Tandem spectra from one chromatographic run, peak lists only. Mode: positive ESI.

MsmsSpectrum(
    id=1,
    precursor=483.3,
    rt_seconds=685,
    ions={124.1: 3, 189.0: 3, 211.2: 3, 227.0: 3, 228.2: 3, 276.9: 3, 279.0: 3, 354.2: 4, 373.7: 3, 380.5: 4, 400.1: 4, 430.9: 3, 434.6: 3, 438.2: 3, 441.3: 6, 441.4: 3, 442.3: 6, 452.4: 4, 480.5: 36, 480.5: 44, 481.3: 5, 481.4: 5, 481.5: 34, 481.6: 23, 481.7: 3, 483.2: 3, 483.3: 100, 483.5: 6}
)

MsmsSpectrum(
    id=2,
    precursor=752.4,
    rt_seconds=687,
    ions={193.0: 7, 200.9: 11, 227.0: 23, 242.9: 10, 261.1: 6, 294.9: 6, 307.2: 6, 327.1: 8, 335.1: 7, 339.1: 12, 363.0: 6, 430.9: 6, 450.2: 6, 483.2: 6, 516.3: 6, 527.3: 7, 537.9: 7, 693.3: 16, 709.4: 100, 710.0: 6, 710.4: 30, 711.4: 58, 712.4: 26, 713.4: 7, 715.8: 6, 740.9: 6, 749.5: 9, 752.5: 7}
)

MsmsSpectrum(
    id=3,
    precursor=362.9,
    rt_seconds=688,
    ions={52.4: 5, 88.5: 4, 91.0: 5, 120.6: 5, 136.1: 5, 153.1: 5, 159.0: 77, 223.0: 5, 226.6: 4, 226.7: 4, 227.0: 100, 228.0: 15, 229.0: 10, 263.1: 4, 264.0: 4, 266.0: 4, 292.1: 4, 297.1: 4, 305.2: 4, 347.2: 4, 348.1: 5, 349.3: 4, 360.2: 6, 360.3: 4, 360.5: 5, 361.2: 4, 363.2: 5, 363.2: 14}
)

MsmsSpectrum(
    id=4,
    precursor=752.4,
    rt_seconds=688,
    ions={119.1: 9, 159.0: 14, 226.9: 22, 255.2: 12, 301.2: 17, 307.2: 12, 311.9: 10, 339.1: 10, 359.2: 10, 362.9: 25, 371.2: 10, 393.2: 11, 431.8: 9, 483.3: 9, 495.6: 12, 498.7: 11, 520.3: 10, 529.3: 10, 670.5: 9, 680.2: 12, 709.4: 100, 710.4: 60, 711.4: 87, 712.4: 53, 714.4: 9, 749.5: 15, 750.6: 15, 752.4: 22}
)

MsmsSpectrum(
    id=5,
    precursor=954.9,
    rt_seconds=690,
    ions={146.2: 8, 159.0: 9, 216.9: 8, 219.1: 9, 227.0: 42, 243.9: 8, 244.9: 7, 292.9: 8, 318.1: 8, 324.3: 7, 330.1: 9, 400.3: 10, 423.2: 9, 478.2: 8, 480.5: 30, 494.6: 100, 495.6: 46, 496.6: 11, 504.2: 8, 551.3: 8, 558.4: 9, 566.9: 8, 624.8: 8, 634.9: 8, 652.9: 9, 677.3: 9, 754.5: 8, 954.7: 9}
)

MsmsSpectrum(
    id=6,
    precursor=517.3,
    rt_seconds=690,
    ions={102.3: 6, 159.0: 8, 176.0: 8, 185.1: 8, 210.1: 9, 227.0: 17, 242.9: 17, 243.9: 10, 244.1: 8, 246.0: 7, 275.2: 6, 311.6: 8, 332.1: 6, 347.0: 6, 363.4: 7, 385.2: 6, 422.9: 9, 444.2: 6, 447.4: 6, 452.2: 6, 459.8: 7, 475.0: 7, 505.8: 8, 514.3: 6, 514.5: 9, 515.4: 23, 517.3: 100, 517.5: 10}
)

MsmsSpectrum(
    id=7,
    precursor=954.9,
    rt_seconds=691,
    ions={159.0: 14, 216.9: 10, 227.0: 15, 244.0: 10, 291.2: 8, 362.9: 16, 363.2: 8, 430.9: 12, 455.4: 8, 469.3: 16, 480.5: 9, 481.6: 8, 494.6: 100, 495.6: 33, 496.6: 18, 498.9: 10, 503.4: 8, 509.4: 8, 522.6: 9, 589.3: 8, 640.6: 9, 682.8: 8, 720.7: 8, 744.3: 8, 770.9: 12, 906.8: 8, 910.8: 8, 954.6: 10}
)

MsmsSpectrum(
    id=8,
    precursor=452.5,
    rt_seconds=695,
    ions={138.2: 7, 159.0: 8, 181.0: 16, 187.0: 8, 188.0: 9, 190.1: 10, 191.0: 8, 193.6: 7, 213.6: 8, 216.9: 7, 226.9: 14, 259.0: 9, 261.0: 8, 287.0: 8, 297.2: 9, 337.2: 9, 351.3: 8, 364.6: 10, 370.8: 9, 385.2: 8, 387.2: 7, 396.3: 9, 426.5: 9, 449.5: 8, 450.3: 8, 452.2: 8, 452.5: 13, 452.5: 100}
)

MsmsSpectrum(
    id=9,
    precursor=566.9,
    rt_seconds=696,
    ions={127.2: 8, 159.0: 27, 165.2: 12, 198.2: 9, 216.0: 9, 227.0: 98, 227.0: 9, 229.9: 7, 256.3: 8, 268.3: 8, 282.3: 10, 294.9: 22, 310.3: 8, 362.9: 100, 363.9: 12, 364.9: 10, 371.2: 9, 430.9: 41, 431.9: 20, 470.3: 13, 487.3: 9, 502.5: 11, 510.6: 8, 527.3: 9, 529.3: 9, 564.6: 10, 566.6: 13, 566.9: 10}
)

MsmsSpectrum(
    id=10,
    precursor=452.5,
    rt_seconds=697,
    ions={145.4: 6, 159.0: 5, 187.0: 5, 206.1: 6, 227.0: 5, 228.3: 5, 289.2: 5, 307.1: 5, 343.1: 5, 362.9: 4, 371.2: 5, 393.2: 6, 413.3: 6, 436.5: 4, 449.4: 4, 450.2: 8, 450.2: 7, 450.3: 6, 450.5: 7, 452.4: 5, 452.5: 100}
)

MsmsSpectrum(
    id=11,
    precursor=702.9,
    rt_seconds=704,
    ions={130.2: 8, 159.0: 39, 189.1: 7, 222.1: 8, 227.0: 100, 235.1: 7, 294.9: 13, 349.2: 7, 360.8: 8, 362.9: 58, 363.9: 7, 430.9: 75, 431.9: 8, 432.9: 9, 490.4: 7, 498.9: 16, 505.4: 7, 566.9: 23, 588.3: 7, 621.0: 7, 623.4: 7, 631.5: 7, 669.2: 8, 669.5: 8, 699.0: 9, 699.5: 12, 700.0: 13, 702.5: 7}
)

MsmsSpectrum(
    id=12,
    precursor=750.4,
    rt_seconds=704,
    ions={130.2: 8, 166.9: 6, 209.1: 6, 218.9: 6, 227.0: 25, 294.0: 6, 312.3: 7, 332.2: 11, 339.1: 14, 404.2: 6, 430.9: 8, 431.9: 6, 435.4: 6, 531.4: 6, 538.6: 6, 644.8: 6, 653.3: 11, 655.4: 8, 696.5: 7, 709.4: 100, 710.4: 31, 711.4: 32, 712.4: 16, 712.6: 10, 746.8: 12, 747.6: 6, 747.8: 15, 750.6: 8}
)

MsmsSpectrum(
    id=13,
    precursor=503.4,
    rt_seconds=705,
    ions={159.0: 1, 203.1: 1, 227.0: 1, 229.1: 1, 301.2: 1, 317.2: 1, 321.3: 1, 333.2: 1, 355.0: 1, 369.2: 1, 371.2: 1, 380.0: 1, 388.9: 2, 437.3: 1, 439.3: 2, 439.7: 1, 466.9: 1, 473.9: 1, 492.9: 1, 498.1: 1, 499.0: 1, 500.6: 4, 501.5: 3, 501.6: 1, 501.6: 3, 503.4: 1, 503.5: 100, 503.6: 5}
)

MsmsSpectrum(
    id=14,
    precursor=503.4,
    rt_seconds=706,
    ions={185.9: 4, 207.9: 3, 227.0: 6, 244.0: 3, 268.4: 4, 299.1: 3, 302.9: 5, 320.9: 4, 321.9: 3, 368.3: 3, 371.3: 3, 434.4: 4, 437.3: 3, 439.3: 5, 455.4: 3, 459.5: 4, 500.6: 3, 501.5: 5, 501.5: 3, 501.6: 10, 503.5: 5, 503.5: 100, 503.6: 6}
)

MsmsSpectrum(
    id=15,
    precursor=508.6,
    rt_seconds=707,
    ions={56.2: 6, 59.0: 8, 108.0: 6, 149.2: 7, 201.2: 6, 226.2: 6, 227.0: 8, 235.2: 7, 242.3: 7, 256.3: 13, 256.4: 14, 269.5: 6, 270.4: 6, 311.3: 7, 336.9: 7, 355.4: 6, 371.2: 6, 380.5: 6, 439.3: 11, 440.3: 6, 464.6: 12, 469.4: 8, 470.4: 12, 499.0: 6, 505.5: 14, 506.6: 6, 506.6: 6, 508.7: 100}
)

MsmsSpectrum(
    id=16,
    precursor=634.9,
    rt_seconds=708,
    ions={61.7: 5, 65.8: 6, 77.4: 8, 86.3: 7, 154.6: 7, 159.0: 42, 225.9: 5, 227.0: 100, 229.0: 7, 239.1: 5, 242.1: 7, 242.3: 5, 252.9: 6, 296.3: 7, 361.2: 6, 362.9: 63, 393.3: 5, 430.4: 7, 430.9: 49, 432.9: 6, 435.1: 6, 482.5: 10, 498.9: 16, 566.9: 8, 595.9: 6, 599.4: 7, 621.7: 6, 634.6: 5}
)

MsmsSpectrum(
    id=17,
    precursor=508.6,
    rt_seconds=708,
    ions={100.1: 5, 134.0: 6, 166.1: 8, 227.0: 5, 235.1: 7, 240.3: 6, 252.9: 7, 256.3: 7, 256.3: 6, 318.6: 5, 372.2: 5, 379.2: 5, 437.2: 5, 439.1: 10, 439.2: 6, 441.3: 6, 442.9: 5, 447.9: 6, 467.5: 5, 469.0: 5, 472.9: 6, 481.8: 6, 491.4: 6, 505.4: 5, 506.4: 6, 506.6: 8, 508.5: 5, 508.6: 100}
)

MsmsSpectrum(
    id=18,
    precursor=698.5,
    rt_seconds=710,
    ions={119.1: 8, 130.0: 9, 159.0: 21, 177.9: 9, 216.1: 8, 218.9: 8, 227.0: 100, 228.0: 8, 294.9: 8, 305.9: 9, 357.1: 10, 362.9: 21, 371.2: 8, 430.9: 51, 447.3: 8, 485.0: 10, 498.9: 13, 556.8: 8, 556.8: 8, 566.9: 15, 634.9: 17, 667.5: 9, 670.0: 7, 692.9: 9, 696.0: 12, 696.6: 9, 698.5: 19, 698.6: 8}
)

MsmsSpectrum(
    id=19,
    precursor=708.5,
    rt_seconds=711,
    ions={227.0: 6, 266.2: 3, 362.9: 2, 371.2: 5, 383.1: 4, 388.9: 2, 430.9: 3, 439.2: 14, 440.2: 4, 447.9: 3, 472.9: 2, 495.3: 75, 496.3: 19, 497.3: 3, 551.3: 32, 552.3: 18, 566.9: 2, 607.4: 19, 608.4: 6, 609.4: 2, 663.5: 80, 664.5: 42, 665.5: 12, 705.5: 5, 706.5: 2, 707.0: 2, 708.5: 100, 708.6: 4}
)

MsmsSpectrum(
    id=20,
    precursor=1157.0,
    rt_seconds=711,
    ions={159.0: 5, 184.0: 4, 200.9: 4, 227.0: 13, 266.5: 3, 269.0: 4, 356.4: 4, 362.9: 3, 365.4: 4, 398.0: 3, 445.3: 4, 491.5: 4, 492.5: 4, 494.6: 100, 494.6: 3, 495.4: 3, 495.6: 36, 496.6: 4, 498.9: 9, 685.4: 6, 686.4: 4, 925.8: 4, 1021.7: 3, 1039.4: 4, 1070.8: 4, 1073.3: 4, 1130.1: 3, 1157.0: 10}
)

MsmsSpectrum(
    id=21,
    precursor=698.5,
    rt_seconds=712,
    ions={119.1: 9, 159.0: 18, 209.7: 8, 227.0: 100, 229.6: 8, 247.1: 8, 292.9: 8, 294.9: 11, 298.9: 8, 311.3: 10, 362.9: 10, 393.2: 11, 425.1: 8, 430.9: 35, 483.3: 10, 498.9: 15, 518.7: 10, 566.9: 41, 567.0: 10, 609.4: 12, 634.9: 8, 670.5: 9, 681.8: 9, 685.4: 8, 696.5: 10, 696.6: 8, 698.5: 70, 698.6: 18}
)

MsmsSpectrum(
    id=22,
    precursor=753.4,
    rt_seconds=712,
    ions={94.1: 4, 147.1: 2, 159.0: 3, 227.0: 7, 263.2: 3, 277.2: 3, 349.3: 3, 362.9: 5, 379.9: 2, 393.1: 2, 419.8: 2, 424.3: 3, 430.9: 3, 459.3: 2, 498.9: 2, 582.9: 2, 636.6: 2, 673.8: 2, 685.2: 3, 685.4: 100, 686.4: 51, 687.4: 10, 709.4: 19, 710.4: 10, 711.4: 19, 712.4: 3, 713.4: 3, 753.4: 18}
)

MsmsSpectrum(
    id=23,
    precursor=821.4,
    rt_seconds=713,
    ions={104.1: 5, 157.1: 6, 159.0: 9, 161.1: 9, 162.1: 5, 163.1: 9, 168.1: 9, 209.0: 5, 227.0: 10, 228.0: 7, 273.2: 5, 430.9: 7, 443.2: 7, 498.9: 7, 505.2: 7, 583.3: 5, 598.3: 6, 634.9: 7, 685.4: 100, 686.4: 47, 687.4: 17, 688.5: 5, 690.3: 6, 803.9: 6, 818.5: 6, 819.5: 8, 819.6: 7, 821.6: 6}
)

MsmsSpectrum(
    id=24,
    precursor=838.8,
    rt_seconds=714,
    ions={145.2: 9, 146.1: 12, 159.0: 22, 173.1: 31, 174.1: 7, 174.1: 13, 175.1: 24, 176.1: 8, 177.1: 24, 227.0: 100, 228.0: 11, 294.9: 11, 362.9: 40, 430.9: 59, 498.9: 12, 566.9: 59, 567.9: 7, 634.9: 33, 685.4: 16, 686.4: 8, 688.5: 8, 694.9: 7, 702.9: 72, 703.9: 15, 770.8: 24, 771.8: 9, 835.6: 8, 836.5: 8}
)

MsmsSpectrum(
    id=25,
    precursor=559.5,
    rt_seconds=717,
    ions={159.0: 15, 216.9: 20, 225.1: 7, 226.9: 18, 271.0: 7, 311.9: 7, 343.1: 7, 352.9: 7, 355.1: 7, 357.1: 7, 357.2: 8, 387.3: 8, 430.9: 7, 461.8: 7, 493.1: 7, 498.9: 7, 500.9: 9, 513.3: 7, 516.5: 8, 521.3: 28, 522.3: 17, 523.4: 9, 524.4: 12, 557.5: 8, 559.4: 23, 559.5: 11, 559.5: 100, 559.6: 7}
)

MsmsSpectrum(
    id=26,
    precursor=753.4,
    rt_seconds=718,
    ions={159.0: 13, 191.1: 8, 226.9: 9, 226.9: 20, 282.3: 8, 339.1: 9, 413.0: 9, 495.6: 13, 549.9: 8, 567.3: 9, 651.4: 9, 680.4: 8, 685.4: 9, 685.4: 49, 685.5: 14, 686.4: 39, 687.4: 9, 693.4: 18, 697.4: 8, 709.4: 100, 710.4: 34, 711.4: 46, 712.4: 13, 713.4: 9, 716.0: 8, 725.9: 9, 751.5: 14, 753.4: 22}
)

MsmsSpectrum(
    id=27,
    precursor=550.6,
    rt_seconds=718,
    ions={95.6: 8, 243.9: 8, 254.3: 7, 257.3: 8, 263.1: 7, 268.3: 9, 282.3: 6, 295.2: 7, 298.3: 13, 320.3: 7, 340.3: 9, 345.9: 7, 415.1: 8, 430.9: 8, 452.5: 7, 464.5: 9, 481.3: 7, 484.4: 6, 494.6: 6, 503.3: 9, 508.3: 6, 508.6: 7, 514.3: 9, 543.9: 7, 547.8: 7, 548.5: 7, 550.6: 100}
)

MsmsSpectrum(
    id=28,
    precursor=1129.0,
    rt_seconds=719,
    ions={223.1: 5, 227.0: 20, 287.0: 7, 362.9: 16, 395.9: 5, 432.9: 6, 461.3: 6, 465.3: 6, 466.4: 7, 466.5: 100, 466.7: 8, 467.5: 34, 468.5: 8, 601.8: 6, 668.1: 5, 685.4: 11, 686.4: 6, 718.8: 6, 776.1: 6, 855.8: 6, 872.8: 7, 892.3: 6, 1024.8: 6, 1042.8: 6, 1045.1: 6, 1063.7: 6, 1127.3: 7, 1129.0: 8}
)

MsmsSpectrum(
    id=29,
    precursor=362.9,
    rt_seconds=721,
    ions={72.2: 3, 74.2: 4, 91.0: 4, 113.3: 6, 121.1: 5, 137.1: 4, 138.1: 3, 138.6: 4, 151.8: 6, 158.9: 4, 159.0: 68, 161.0: 3, 202.5: 5, 227.0: 100, 227.9: 6, 252.9: 4, 295.0: 4, 296.1: 4, 305.2: 4, 337.5: 4, 339.9: 3, 361.2: 6, 361.2: 4, 361.2: 7, 361.3: 4, 362.7: 8, 363.2: 12, 363.2: 4}
)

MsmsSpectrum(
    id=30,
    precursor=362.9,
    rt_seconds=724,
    ions={51.7: 5, 55.1: 4, 91.0: 5, 142.0: 3, 155.0: 4, 157.0: 4, 159.0: 91, 160.0: 4, 227.0: 100, 228.0: 15, 263.1: 4, 294.9: 3, 296.9: 5, 297.1: 4, 304.1: 3, 328.2: 5, 343.2: 3, 353.0: 3, 360.1: 4, 360.2: 3, 361.0: 4, 361.1: 4, 361.2: 6, 361.3: 4, 362.7: 6, 363.1: 3, 363.2: 10, 363.2: 6}
)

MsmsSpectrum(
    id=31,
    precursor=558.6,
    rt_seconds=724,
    ions={159.0: 10, 200.1: 8, 216.9: 22, 218.9: 8, 243.1: 9, 285.0: 11, 314.2: 9, 316.1: 12, 320.2: 8, 352.9: 19, 354.9: 10, 362.9: 9, 369.9: 9, 469.2: 8, 487.4: 8, 489.3: 9, 491.4: 9, 510.6: 8, 521.3: 20, 537.9: 10, 539.4: 10, 555.1: 9, 555.3: 14, 556.8: 12, 556.9: 12, 558.3: 11, 558.4: 13, 558.6: 100}
)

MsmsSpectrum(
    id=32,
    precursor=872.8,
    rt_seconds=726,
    ions={146.1: 7, 226.9: 100, 257.0: 9, 257.1: 9, 322.9: 8, 336.9: 8, 362.9: 40, 430.2: 9, 430.9: 11, 481.5: 9, 488.8: 9, 498.9: 12, 566.9: 13, 567.9: 9, 634.9: 9, 702.9: 17, 716.7: 8, 728.4: 13, 729.4: 11, 734.9: 8, 840.3: 9, 844.7: 9, 866.2: 10, 869.7: 13, 870.6: 9, 872.6: 13, 872.8: 10, 873.1: 8}
)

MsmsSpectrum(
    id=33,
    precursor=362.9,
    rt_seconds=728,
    ions={90.9: 6, 91.0: 7, 109.7: 8, 125.3: 7, 130.0: 5, 135.9: 7, 159.0: 75, 160.0: 12, 162.0: 7, 191.2: 8, 227.0: 100, 227.9: 7, 228.0: 8, 303.2: 5, 305.2: 9, 325.2: 8, 360.3: 7, 360.4: 5, 361.2: 6, 361.2: 7, 361.2: 9, 361.3: 5, 363.2: 7}
)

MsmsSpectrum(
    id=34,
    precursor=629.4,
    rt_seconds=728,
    ions={170.1: 3, 227.0: 8, 271.2: 3, 286.9: 3, 293.0: 3, 297.3: 3, 317.2: 3, 339.1: 5, 340.3: 3, 349.9: 3, 353.1: 3, 355.2: 3, 362.9: 5, 371.2: 4, 429.2: 4, 542.2: 3, 559.5: 3, 561.1: 3, 585.5: 3, 592.9: 3, 594.5: 3, 595.4: 3, 596.4: 4, 625.6: 4, 627.5: 5, 629.4: 100, 629.5: 5, 629.8: 3}
)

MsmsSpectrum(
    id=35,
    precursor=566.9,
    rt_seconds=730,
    ions={71.7: 7, 91.9: 8, 100.8: 8, 137.0: 9, 159.0: 72, 175.0: 7, 178.1: 8, 199.1: 7, 227.0: 100, 228.0: 7, 271.0: 7, 282.3: 9, 294.9: 31, 298.9: 8, 312.3: 8, 362.9: 68, 363.9: 14, 430.9: 43, 431.9: 9, 467.6: 9, 498.9: 10, 520.6: 8, 521.1: 8, 522.3: 15, 523.4: 8, 532.9: 8, 533.3: 12, 565.1: 10}
)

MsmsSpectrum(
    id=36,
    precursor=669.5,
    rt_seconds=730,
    ions={106.7: 8, 159.0: 22, 160.0: 8, 204.1: 7, 214.4: 8, 227.0: 44, 257.0: 8, 294.9: 10, 300.3: 7, 311.3: 13, 362.6: 7, 362.9: 23, 425.3: 8, 430.9: 13, 498.9: 9, 566.9: 9, 603.3: 8, 628.0: 7, 629.4: 100, 630.4: 43, 632.9: 8, 648.4: 7, 648.6: 8, 666.9: 7, 667.4: 14, 667.8: 8, 669.5: 34, 669.6: 9}
)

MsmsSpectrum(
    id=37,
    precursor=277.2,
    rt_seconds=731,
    ions={129.6: 5, 131.0: 6, 169.1: 7, 178.5: 7, 179.1: 6, 189.5: 9, 227.0: 6, 231.1: 5, 257.1: 8, 265.0: 6, 275.1: 8, 275.1: 17, 275.2: 6, 275.2: 6, 277.0: 6, 277.1: 21, 277.2: 100}
)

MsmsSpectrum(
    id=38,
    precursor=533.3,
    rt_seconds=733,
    ions={115.1: 24, 121.5: 23, 149.0: 25, 159.0: 46, 161.0: 29, 198.9: 24, 223.1: 26, 227.0: 64, 230.9: 24, 233.1: 26, 267.1: 30, 270.3: 27, 284.3: 100, 286.1: 26, 292.2: 24, 362.9: 29, 430.9: 24, 442.4: 33, 467.0: 24, 469.8: 24, 530.3: 35, 530.4: 24, 531.3: 38, 531.4: 30, 531.5: 63, 533.3: 66, 533.5: 24, 533.5: 35}
)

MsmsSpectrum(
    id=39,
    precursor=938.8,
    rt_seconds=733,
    ions={82.1: 12, 114.9: 12, 151.3: 11, 165.1: 11, 226.9: 100, 243.9: 10, 276.1: 12, 362.9: 47, 378.9: 14, 420.0: 11, 430.9: 34, 431.9: 10, 466.5: 11, 494.6: 10, 498.9: 30, 522.6: 18, 533.1: 18, 566.9: 13, 634.9: 13, 641.5: 11, 697.1: 13, 703.9: 12, 709.7: 11, 833.8: 11, 934.6: 10, 935.6: 11, 935.7: 11, 936.7: 10}
)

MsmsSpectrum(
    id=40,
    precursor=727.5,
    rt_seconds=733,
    ions={66.6: 1, 133.0: 1, 142.9: 1, 147.1: 1, 187.1: 2, 211.0: 1, 227.0: 3, 298.3: 1, 385.9: 1, 430.9: 1, 492.3: 1, 567.9: 1, 569.0: 2, 572.8: 1, 573.9: 2, 592.8: 1, 624.8: 2, 658.1: 2, 685.4: 100, 686.1: 1, 686.4: 51, 687.4: 17, 688.4: 2, 725.5: 2, 725.6: 1, 727.5: 6, 727.6: 2, 727.6: 1}
)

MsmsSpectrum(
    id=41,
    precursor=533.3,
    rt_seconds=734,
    ions={100.7: 26, 139.0: 27, 159.0: 84, 161.1: 27, 219.1: 28, 227.0: 89, 267.1: 24, 270.3: 25, 284.3: 73, 318.0: 26, 324.3: 27, 333.0: 26, 354.4: 31, 362.9: 24, 375.2: 26, 381.1: 34, 420.4: 24, 442.7: 29, 471.8: 26, 529.4: 29, 530.4: 34, 530.5: 77, 531.4: 25, 531.4: 25, 531.5: 27, 531.5: 73, 533.3: 100, 533.6: 26}
)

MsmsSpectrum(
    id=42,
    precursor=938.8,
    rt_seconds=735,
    ions={159.0: 26, 227.0: 100, 228.0: 9, 232.2: 9, 291.2: 9, 320.9: 9, 329.9: 9, 362.9: 20, 391.9: 11, 430.9: 16, 438.5: 11, 439.3: 12, 488.9: 16, 500.9: 9, 514.3: 10, 522.6: 10, 554.2: 9, 566.9: 29, 629.3: 9, 634.9: 17, 641.3: 9, 765.8: 10, 770.8: 20, 776.7: 11, 839.7: 10, 847.6: 9, 934.6: 9, 935.6: 16}
)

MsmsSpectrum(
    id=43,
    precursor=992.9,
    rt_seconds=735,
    ions={84.2: 7, 159.0: 8, 169.1: 9, 207.4: 7, 227.0: 28, 242.9: 13, 269.0: 7, 283.5: 8, 362.9: 14, 430.1: 8, 430.9: 10, 431.9: 7, 466.5: 10, 478.2: 7, 481.3: 8, 484.3: 7, 494.6: 100, 495.6: 19, 496.6: 11, 498.9: 10, 528.9: 9, 580.8: 7, 589.1: 7, 592.8: 9, 617.0: 7, 702.9: 10, 838.8: 9, 923.8: 9}
)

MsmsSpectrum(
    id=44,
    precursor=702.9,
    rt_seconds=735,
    ions={159.0: 19, 184.9: 3, 226.0: 3, 227.0: 56, 228.0: 4, 294.9: 10, 339.5: 3, 362.9: 33, 364.9: 4, 401.9: 4, 430.9: 100, 431.9: 9, 432.9: 4, 498.9: 33, 499.0: 4, 499.9: 3, 500.9: 4, 566.9: 15, 567.9: 3, 634.9: 7, 669.5: 5, 670.0: 3, 699.0: 6, 699.0: 3, 699.5: 6, 700.5: 3, 700.6: 5, 702.9: 6}
)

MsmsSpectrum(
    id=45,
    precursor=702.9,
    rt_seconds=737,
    ions={92.6: 8, 159.0: 32, 226.2: 6, 226.9: 6, 227.0: 100, 229.0: 6, 234.9: 6, 294.3: 8, 294.9: 8, 345.2: 6, 345.3: 7, 362.9: 42, 363.9: 13, 364.9: 7, 404.4: 6, 416.8: 7, 430.9: 73, 434.3: 6, 447.3: 6, 498.9: 43, 551.3: 11, 566.9: 22, 633.5: 8, 634.9: 15, 671.0: 6, 699.5: 9, 700.0: 10, 702.6: 6}
)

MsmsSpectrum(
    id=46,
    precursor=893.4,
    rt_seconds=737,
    ions={159.0: 10, 172.0: 9, 216.9: 8, 227.0: 33, 243.9: 8, 272.2: 9, 331.2: 8, 343.1: 9, 362.9: 23, 368.9: 11, 388.9: 10, 425.2: 8, 430.9: 13, 465.1: 10, 610.8: 8, 617.5: 9, 623.4: 8, 692.5: 9, 693.9: 8, 744.3: 100, 745.3: 48, 746.3: 31, 746.4: 8, 747.3: 14, 756.5: 8, 760.9: 9, 811.0: 11, 826.4: 9}
)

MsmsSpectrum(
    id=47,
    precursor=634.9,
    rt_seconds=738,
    ions={52.9: 8, 104.2: 6, 106.9: 6, 112.5: 6, 146.0: 6, 159.0: 55, 160.0: 7, 163.0: 7, 183.1: 7, 227.0: 100, 228.0: 6, 259.1: 6, 288.1: 6, 294.9: 10, 298.0: 6, 301.2: 7, 311.3: 9, 362.9: 63, 363.9: 7, 430.9: 47, 498.9: 25, 502.0: 6, 510.6: 11, 536.6: 7, 537.6: 6, 586.6: 6, 598.4: 6, 634.7: 8}
)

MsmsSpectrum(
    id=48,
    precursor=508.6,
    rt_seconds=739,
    ions={156.2: 4, 159.0: 4, 167.9: 3, 227.0: 3, 237.4: 4, 256.3: 3, 257.3: 3, 270.3: 3, 284.3: 3, 302.2: 3, 368.4: 3, 371.2: 5, 372.2: 3, 413.0: 3, 439.2: 5, 441.0: 4, 442.3: 6, 443.3: 3, 451.8: 4, 464.5: 5, 465.5: 3, 489.5: 3, 489.7: 3, 495.9: 4, 504.2: 5, 506.6: 5, 506.6: 4, 508.6: 100}
)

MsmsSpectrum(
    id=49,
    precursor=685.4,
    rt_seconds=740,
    ions={158.2: 2, 159.0: 3, 173.2: 2, 227.0: 3, 263.1: 2, 276.9: 2, 326.8: 1, 336.9: 2, 342.9: 1, 392.9: 1, 421.6: 2, 428.2: 2, 430.9: 2, 467.7: 2, 481.5: 2, 495.3: 2, 501.1: 2, 542.6: 2, 627.0: 2, 638.0: 1, 654.4: 2, 682.5: 2, 683.4: 1, 683.5: 2, 685.4: 2, 685.4: 100, 685.6: 2, 685.7: 1}
)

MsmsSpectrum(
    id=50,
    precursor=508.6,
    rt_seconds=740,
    ions={113.1: 4, 163.1: 3, 197.8: 5, 216.9: 4, 226.3: 4, 227.0: 3, 233.8: 3, 235.1: 4, 254.3: 3, 256.3: 4, 270.3: 4, 272.3: 4, 284.3: 3, 301.0: 3, 373.2: 4, 392.6: 4, 434.9: 4, 439.2: 3, 439.2: 3, 439.7: 4, 453.8: 5, 464.5: 3, 506.4: 4, 506.6: 4, 508.3: 4, 508.3: 6, 508.6: 100, 508.8: 3}
)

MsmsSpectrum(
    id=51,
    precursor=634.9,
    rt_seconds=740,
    ions={58.0: 11, 64.8: 10, 91.0: 10, 133.1: 9, 159.0: 100, 174.3: 8, 227.0: 95, 252.9: 7, 286.3: 8, 294.9: 23, 305.5: 8, 319.2: 8, 361.0: 8, 361.0: 9, 362.9: 78, 363.9: 19, 429.4: 9, 430.9: 100, 431.0: 7, 432.9: 21, 460.5: 10, 498.9: 20, 499.9: 10, 532.4: 8, 534.4: 8, 535.4: 13, 566.9: 8, 629.2: 9}
)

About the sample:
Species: Cyanobacteria
Instrument: maXis
Preparation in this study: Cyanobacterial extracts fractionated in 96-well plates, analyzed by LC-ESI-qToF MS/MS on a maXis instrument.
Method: LC-ESI-qToF MS/MS, maXis
Dataset: Cyanobacteria
